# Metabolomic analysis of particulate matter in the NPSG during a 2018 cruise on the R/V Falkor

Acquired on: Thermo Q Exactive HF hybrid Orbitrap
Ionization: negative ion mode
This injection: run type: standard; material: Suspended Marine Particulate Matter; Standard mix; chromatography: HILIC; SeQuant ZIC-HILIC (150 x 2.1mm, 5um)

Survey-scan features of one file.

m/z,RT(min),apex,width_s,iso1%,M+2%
213.073,7.89,1.4e5,9,-,-
92.024,7.90,4.0e5,11,-,-
335.172,7.90,1.1e5,8,-,-
120.056,7.92,6.3e5,13,-,-
118.040,7.92,4.9e5,5,-,-
148.051,7.92,4.8e5,5,-,-
65.013,7.92,4.7e5,11,-,-
134.035,7.92,4.6e5,9,-,-
121.051,7.92,4.6e5,14,-,-
82.029,7.92,4.5e5,8,-,-
82.040,7.92,4.5e5,7,-,-
136.051,7.92,4.4e5,14,-,-
105.045,7.92,4.4e5,5,-,-
157.051,7.92,4.3e5,5,-,-
150.066,7.92,4.0e5,8,-,-
123.055,7.92,3.8e5,8,-,-
65.997,7.92,3.4e5,15,-,-
162.067,7.92,3.4e5,8,-,-
133.051,7.92,3.3e5,5,-,-
124.051,7.92,3.0e5,11,-,-
138.066,7.92,2.9e5,8,-,-
147.067,7.92,2.5e5,20,-,-
66.009,7.92,2.3e5,5,-,-
110.035,7.92,2.2e5,15,-,-
95.024,7.92,2.1e5,7,-,-
146.071,7.92,2.1e5,12,-,-
273.098,7.92,2.0e5,20,-,-
108.019,7.92,1.8e5,10,-,-
99.019,7.92,1.7e5,12,-,-
137.035,7.92,1.4e5,18,-,-
135.055,7.92,1.4e5,6,-,-
80.916,7.92,1.3e5,14,-,-
125.035,7.92,1.2e5,7,-,-
198.078,7.92,1.1e5,7,-,-
113.060,7.92,1.0e5,17,-,-
169.086,7.93,8.3e4,13,-,-
61.017,7.95,6.7e5,7,-,-
60.967,7.95,5.6e5,9,-,-
60.974,7.95,1.7e5,37,-,-
271.119,7.95,1.1e5,36,-,-
60.967,7.98,5.7e5,18,-,-
119.034,7.98,1.3e5,8,-,-
184.937,7.99,1.6e5,27,-,-
157.997,7.99,8.8e4,15,-,-
60.957,8.01,2.3e5,8,-,-
114.019,8.02,1.9e5,5,-,-
98.024,8.02,1.8e5,7,-,-
78.918,8.02,1.6e5,20,-,-
172.062,8.05,2.1e5,6,-,-
216.089,8.05,1.3e5,8,-,-
93.008,8.05,1.2e5,15,-,-
198.956,8.05,9.7e4,14,-,-
105.935,8.08,1.5e5,68,-,-
155.071,8.08,1.1e5,15,-,-
146.024,8.10,1.6e5,24,-,-
135.982,8.10,1.1e5,7,-,-
229.108,8.13,8.6e4,9,-,-
227.293,8.14,2.0e5,48,-,-
60.978,8.14,1.7e5,15,-,-
114.055,8.16,5.6e5,13,-,-
249.098,8.17,1.3e5,15,-,-
284.268,8.17,1.2e5,8,-,-
60.869,8.20,6.4e5,9,-,-
214.080,8.20,1.7e5,62,-,-
61.027,8.22,2.8e5,20,-,-
61.009,8.22,1.9e5,19,-,-
103.039,8.22,1.3e5,11,-,-
220.945,8.22,7.8e4,8,-,-
61.003,8.25,3.4e5,15,-,-
61.017,8.26,5.3e5,5,-,-
171.067,8.28,4.1e5,5,-,-
131.035,8.28,3.9e5,11,-,-
130.040,8.28,3.6e5,7,-,-
90.009,8.28,1.8e5,10,-,-
102.055,8.28,1.1e5,14,-,-
65.013,8.29,5.3e5,5,-,-
92.024,8.29,4.4e5,5,-,-
95.024,8.29,2.0e5,14,-,-
125.035,8.29,1.6e5,11,-,-
275.114,8.29,1.1e5,15,-,-
113.060,8.31,1.1e5,13,-,-
249.098,8.32,1.4e5,22,-,-
80.916,8.32,9.2e4,11,-,-
157.015,8.34,1.4e5,76,-,-
80.011,8.34,1.3e5,16,-,-
60.869,8.35,6.0e5,16,-,-
215.074,8.35,2.2e5,27,-,-
157.997,8.35,1.3e5,9,-,-
144.056,8.37,1.9e5,32,-,-
61.010,8.37,1.4e5,11,-,-
60.967,8.38,4.8e5,6,-,-
317.161,8.38,1.1e5,11,-,-
291.145,8.40,1.3e5,21,-,-
263.114,8.41,2.5e5,54,-,-
96.976,8.41,9.5e4,12,-,-
128.034,8.43,1.7e5,15,-,-
271.119,8.43,1.1e5,8,-,-
335.171,8.43,9.3e4,5,-,-
315.084,8.44,2.7e5,12,-,-
199.097,8.44,7.8e4,8,-,-
233.103,8.46,2.9e5,70,-,-
95.979,8.46,1.7e5,47,-,-
61.027,8.46,1.6e5,4,-,-
157.997,8.46,1.2e5,17,-,-
157.000,8.46,1.0e5,16,-,-
114.935,8.47,3.5e5,32,-,-
61.036,8.47,2.5e5,21,-,-
60.947,8.47,2.2e5,81,-,-
78.918,8.47,1.0e5,15,-,-
235.119,8.49,1.1e5,20,-,-
155.071,8.49,9.2e4,12,-,-
113.060,8.49,8.5e4,6,-,-
227.294,8.50,1.6e5,32,-,-
103.998,8.50,1.3e5,42,-,-
285.080,8.50,9.3e4,5,-,-
60.869,8.52,5.4e5,7,-,-
61.027,8.52,2.5e5,46,-,-
151.039,8.52,1.1e5,11,-,-
122.035,8.53,3.3e5,5,-,-
186.078,8.53,3.2e5,7,-,-
147.067,8.53,3.2e5,6,-,-
93.008,8.53,2.3e5,5,-,-
121.040,8.53,2.1e5,13,-,-
90.009,8.53,2.0e5,9,-,-
160.051,8.53,1.8e5,6,-,-
96.056,8.53,1.6e5,12,-,-
119.024,8.53,1.5e5,5,-,-
103.039,8.53,8.1e4,12,-,-
65.013,8.55,7.2e5,6,-,-
105.045,8.55,6.7e5,12,-,-
148.051,8.55,6.4e5,4,-,-
120.056,8.55,6.3e5,7,-,-
92.024,8.55,6.2e5,4,-,-
131.035,8.55,6.2e5,4,-,-
61.017,8.55,6.0e5,7,-,-
171.067,8.55,5.6e5,4,-,-
163.062,8.55,4.7e5,4,-,-
81.045,8.55,4.6e5,13,-,-
68.013,8.55,4.6e5,11,-,-
123.055,8.55,4.5e5,5,-,-
157.051,8.55,4.5e5,7,-,-
121.051,8.55,4.1e5,5,-,-
66.009,8.55,4.0e5,11,-,-
124.051,8.55,4.0e5,4,-,-
111.055,8.55,4.0e5,5,-,-
159.066,8.55,4.0e5,9,-,-
82.040,8.55,4.0e5,9,-,-
65.997,8.55,3.9e5,11,-,-
133.051,8.55,3.8e5,4,-,-
118.040,8.55,3.5e5,5,-,-
107.024,8.55,3.4e5,9,-,-
220.046,8.55,3.0e5,12,-,-
95.024,8.55,3.0e5,13,-,-
98.024,8.55,2.8e5,4,-,-
108.019,8.55,2.5e5,6,-,-
110.035,8.55,2.2e5,14,-,-
111.019,8.55,1.7e5,5,-,-
125.035,8.55,1.7e5,5,-,-
97.040,8.55,1.7e5,14,-,-
108.056,8.55,1.5e5,5,-,-
137.035,8.55,1.5e5,14,-,-
200.057,8.55,1.2e5,9,-,-
61.009,8.56,2.0e5,37,-,-
427.549,8.56,1.7e5,32,-,-
60.973,8.56,1.7e5,20,-,-
227.201,8.56,9.6e4,11,-,-
227.088,8.58,2.9e5,10,-,-
60.967,8.59,5.9e5,10,-,-
61.010,8.61,1.7e5,8,-,-
61.115,8.62,6.6e5,36,-,-
60.870,8.62,6.6e5,6,-,-
125.899,8.62,1.7e5,21,-,-
257.372,8.62,1.4e5,10,-,-
275.151,8.62,7.9e4,9,-,-
118.040,8.64,7.4e5,5,-,-
148.051,8.64,7.3e5,6,-,-
136.051,8.64,6.4e5,5,-,-
134.035,8.64,5.9e5,5,-,-
121.051,8.64,5.8e5,4,-,-
163.062,8.64,5.0e5,6,-,-
150.066,8.64,4.8e5,5,-,-
175.062,8.64,4.3e5,5,-,-
82.029,8.64,4.0e5,6,-,-
162.066,8.64,3.6e5,13,-,-
198.078,8.64,3.0e5,14,-,-
189.077,8.64,2.9e5,5,-,-
146.071,8.64,2.7e5,5,-,-
172.062,8.64,2.6e5,6,-,-
149.046,8.64,2.5e5,14,-,-
102.055,8.64,9.6e4,5,-,-
293.176,8.64,9.2e4,10,-,-
60.974,8.67,1.7e5,26,-,-
256.947,8.67,9.5e4,7,-,-
256.236,8.69,1.2e5,32,-,-
170.833,8.70,2.8e5,10,-,-
346.872,8.70,2.6e5,17,-,-
291.146,8.70,1.5e5,13,-,-
249.098,8.70,1.1e5,7,-,-
96.969,8.70,1.1e5,12,-,-
275.114,8.70,1.0e5,14,-,-
123.901,8.72,3.9e5,22,-,-
84.008,8.72,1.5e5,26,-,-
113.060,8.73,1.0e5,11,-,-
348.870,8.75,2.2e5,19,-,-
168.836,8.75,2.1e5,8,-,-
245.103,8.75,1.7e5,67,-,-
172.830,8.75,1.5e5,9,-,-
171.102,8.76,1.1e5,13,-,-
101.023,8.79,1.5e5,42,-,-
393.536,8.79,1.4e5,17,-,-
157.000,8.79,1.2e5,5,-,-
102.055,8.81,1.0e5,11,-,-
134.981,8.82,7.2e5,80,-,-
61.003,8.82,1.6e5,10,-,-
416.564,8.85,3.5e5,27,-,-
257.372,8.85,1.3e5,6,-,-
256.947,8.87,1.2e5,24,-,-
60.967,8.88,4.2e5,13,-,-
60.869,8.90,5.7e5,8,-,-
312.397,8.90,8.5e4,7,-,-
344.036,8.93,1.1e5,43,-,-
144.056,8.94,1.5e5,14,-,-
114.935,8.96,3.3e5,16,-,-
129.018,8.96,2.9e5,29,-,-
157.997,8.96,1.3e5,14,-,-
249.098,8.96,1.1e5,35,-,-
227.129,8.96,8.7e4,8,-,-
834.135,8.97,1.9e5,32,-,-
144.102,8.97,1.6e5,13,-,-
78.918,8.97,8.5e4,7,-,-
410.564,8.98,4.2e5,20,-,-
822.136,8.98,2.0e5,36,-,-
75.008,8.98,1.7e5,37,-,-
111.019,8.98,1.1e5,9,-,-
317.161,8.98,9.9e4,13,-,-
157.086,8.98,8.9e4,13,-,-
102.055,9.00,1.1e5,11,-,-
125.035,9.00,1.0e5,6,-,-
291.145,9.02,1.1e5,14,-,-
134.981,9.03,7.2e5,5,-,-
60.967,9.03,4.9e5,5,-,-
198.955,9.03,1.2e5,15,-,-
105.935,9.03,9.1e4,7,-,-
158.963,9.03,9.1e4,8,-,-
92.024,9.05,4.5e5,4,-,-
148.051,9.05,3.7e5,6,-,-
171.067,9.05,2.9e5,11,-,-
421.549,9.05,2.3e5,13,32,-
121.040,9.05,1.3e5,5,-,-
93.008,9.05,1.3e5,11,-,-
137.035,9.05,1.2e5,7,-,-
307.043,9.06,6.2e5,13,-,-
157.051,9.06,2.4e5,6,-,-
560.876,9.06,1.6e5,19,-,-
181.061,9.06,1.2e5,10,-,-
233.191,9.06,9.5e4,19,-,-
141.000,9.06,7.9e4,6,-,-
114.935,9.08,3.2e5,102,-,-
96.976,9.08,1.0e5,19,-,-
311.898,9.11,1.4e5,41,-,-
411.065,9.12,1.2e5,12,-,-
134.981,9.14,7.1e5,5,15,-
275.114,9.17,1.3e5,8,-,-
157.000,9.17,1.1e5,12,-,-
95.979,9.18,1.6e5,57,-,-
337.906,9.20,6.6e5,72,-,-
273.098,9.21,1.3e5,16,-,-
273.135,9.21,1.1e5,23,-,-
61.027,9.23,2.8e5,26,-,-
114.019,9.23,1.3e5,15,-,-
256.237,9.23,1.0e5,10,-,-
165.041,9.23,8.4e4,13,-,-
60.974,9.24,1.7e5,21,-,-
89.023,9.24,1.0e5,26,-,-
61.004,9.27,2.0e5,11,-,-
193.973,9.27,1.1e5,14,-,-
60.976,9.29,1.7e5,13,-,-
157.997,9.29,1.6e5,67,-,-
138.019,9.29,1.0e5,16,-,-
164.038,9.30,6.6e5,12,-,-
139.937,9.30,1.4e5,84,-,-
60.763,9.30,1.2e5,5,-,-
105.045,9.32,5.4e5,13,-,-
159.066,9.32,4.3e5,11,-,-
123.055,9.32,4.3e5,18,-,-
186.078,9.32,3.6e5,13,-,-
147.067,9.32,3.3e5,13,-,-
177.077,9.32,3.2e5,11,-,-
198.078,9.32,1.9e5,26,-,-
146.035,9.32,1.7e5,10,-,-
164.046,9.32,1.6e5,10,-,-
111.019,9.32,1.6e5,14,-,-
171.138,9.32,1.5e5,46,-,-
191.093,9.32,1.4e5,8,-,-
121.051,9.33,6.8e5,14,-,-
131.035,9.33,6.0e5,9,-,-
163.062,9.33,5.9e5,12,-,-
120.056,9.33,5.5e5,10,-,-
60.870,9.33,5.1e5,19,-,-
157.051,9.33,5.1e5,14,-,-
118.040,9.33,4.0e5,9,-,-
200.094,9.33,1.1e5,7,-,-
183.067,9.33,1.1e5,7,-,-
65.013,9.35,7.1e5,7,-,-
68.013,9.35,6.3e5,6,-,-
82.040,9.35,3.9e5,10,-,-
108.019,9.35,3.1e5,16,-,-
110.035,9.35,2.9e5,17,-,-
111.055,9.35,2.2e5,19,-,-
146.071,9.35,2.0e5,17,-,-
172.062,9.35,1.9e5,8,-,-
202.073,9.35,1.6e5,20,-,-
210.078,9.35,1.4e5,10,-,-
61.010,9.35,1.3e5,22,-,-
225.089,9.35,1.1e5,11,-,-
150.030,9.35,9.6e4,7,-,-
423.095,9.36,1.8e5,16,-,-
92.024,9.38,7.3e5,6,-,-
82.029,9.38,5.7e5,10,-,-
171.067,9.38,5.4e5,11,-,-
130.040,9.38,5.3e5,10,-,-
122.035,9.38,5.1e5,16,-,-
134.035,9.38,4.7e5,13,-,-
107.043,9.38,4.3e5,10,-,-
107.024,9.38,4.0e5,15,-,-
150.066,9.38,3.9e5,12,-,-
90.009,9.38,2.5e5,13,-,-
138.066,9.38,2.4e5,23,-,-
97.040,9.38,2.2e5,13,-,-
93.008,9.38,2.2e5,18,-,-
75.008,9.38,2.1e5,45,-,-
99.019,9.38,2.1e5,12,-,-
133.040,9.38,1.8e5,9,-,-
84.008,9.38,1.6e5,23,-,-
108.056,9.38,1.5e5,19,-,-
160.051,9.38,1.4e5,7,-,-
89.013,9.38,1.4e5,8,-,-
134.046,9.38,1.3e5,18,-,-
96.008,9.38,9.7e4,8,-,-
60.967,9.41,3.1e5,10,-,-
96.976,9.41,1.0e5,7,-,-
217.072,9.41,9.6e4,6,-,-
148.051,9.42,5.8e5,10,-,-
66.009,9.42,4.9e5,17,-,-
95.024,9.42,2.8e5,20,-,-
136.051,9.44,6.8e5,10,-,-
65.997,9.44,4.7e5,14,-,-
81.045,9.44,4.0e5,11,-,-
124.051,9.44,3.5e5,17,-,-
121.040,9.44,2.5e5,20,-,-
86.024,9.44,2.3e5,21,-,-
60.869,9.45,5.8e5,5,-,-
61.027,9.48,2.8e5,22,-,-
130.040,9.51,5.3e5,5,-,-
150.066,9.51,5.0e5,5,-,-
134.035,9.51,5.0e5,9,-,-
175.061,9.51,4.8e5,16,-,-
144.056,9.51,3.2e5,6,-,-
60.016,9.51,1.1e5,11,-,-
275.114,9.51,9.9e4,11,-,-
92.049,9.51,8.1e4,13,-,-
150.959,9.53,1.0e5,8,-,-
255.087,9.53,9.9e4,8,-,-
560.876,9.54,1.8e5,15,-,-
184.937,9.54,1.5e5,66,-,-
157.000,9.54,1.1e5,13,-,-
256.236,9.54,9.2e4,11,-,-
60.967,9.56,6.5e5,5,-,-
158.008,9.56,1.1e5,15,-,-
89.023,9.56,9.8e4,6,-,-
171.102,9.56,9.1e4,13,-,-
98.024,9.57,1.9e5,24,-,-
125.035,9.57,1.9e5,29,-,-
84.008,9.57,1.5e5,7,-,-
114.019,9.57,1.1e5,7,-,-
109.941,9.59,1.7e5,46,-,-
273.135,9.59,9.1e4,9,-,-
830.090,9.60,3.1e5,16,-,-
110.035,9.60,1.8e5,5,-,-
310.898,9.60,1.2e5,11,-,-
105.935,9.62,1.4e5,31,-,-
213.149,9.62,1.4e5,53,-,-
111.936,9.62,8.2e4,7,-,-
121.028,9.63,2.4e5,120,-,-
206.075,9.63,1.7e5,24,-,-
146.024,9.63,1.4e5,156,-,-
254.698,9.65,5.7e5,36,-,-
273.098,9.65,1.3e5,17,-,-
414.541,9.66,4.1e5,40,-,-
344.036,9.66,1.1e5,11,-,-
60.869,9.68,5.8e5,12,-,-
808.120,9.68,5.5e5,24,30,-
61.009,9.68,1.5e5,17,-,-
831.092,9.68,1.3e5,14,-,-
157.000,9.68,1.2e5,7,-,-
193.973,9.68,1.0e5,14,-,-
208.949,9.68,1.0e5,6,-,-
311.898,9.69,1.9e5,13,-,-
60.967,9.71,7.6e5,7,-,-
393.536,9.71,2.7e5,35,-,-
